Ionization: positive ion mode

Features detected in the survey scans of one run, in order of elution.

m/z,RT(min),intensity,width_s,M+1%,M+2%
269.643,7.00,2.9e4,4,23,-
550.384,7.00,1.1e4,3,29,-
279.612,7.00,6.2e3,4,-,-
411.763,7.00,5.5e3,3,45,-
279.093,7.01,5.1e4,1,-,-
338.342,7.01,1.2e4,2,-,-
280.110,7.01,8.0e3,1,-,-
538.245,7.02,3.1e4,4,26,42
566.276,7.02,2.0e4,3,34,7
518.253,7.02,1.6e4,4,23,-
520.772,7.02,9.7e3,3,-,-
512.283,7.02,9.5e3,3,61,-
529.254,7.02,7.6e3,3,-,-
271.984,7.02,6.9e3,5,-,-
302.614,7.02,6.8e3,4,-,-
940.533,7.02,5.5e3,3,47,-
461.264,7.02,4.7e4,4,19,6
493.310,7.02,3.6e4,5,25,-
504.535,7.02,3.1e4,3,-,-
464.536,7.02,2.2e4,3,-,-
273.163,7.02,1.8e4,4,-,-
985.613,7.02,1.6e4,3,-,-
421.270,7.02,1.1e4,4,18,-
290.139,7.02,1.0e4,5,-,-
493.809,7.02,1.0e4,3,89,-
760.925,7.02,8.5e3,3,85,-
963.637,7.03,4.5e4,3,44,13
483.838,7.03,4.2e4,3,-,-
261.650,7.03,1.3e4,4,-,-
500.241,7.03,1.2e4,5,-,-
310.309,7.03,3.8e4,4,22,-
459.217,7.03,5.7e3,4,24,-
781.952,7.04,7.8e3,3,83,-
500.800,7.04,6.9e3,4,-,-
514.333,7.04,2.5e4,3,65,-
531.309,7.04,1.5e4,3,63,-
541.294,7.04,1.2e4,3,53,-
533.303,7.04,8.4e3,2,46,-
794.986,7.04,6.7e3,3,100,-
442.388,7.04,6.3e3,3,31,-
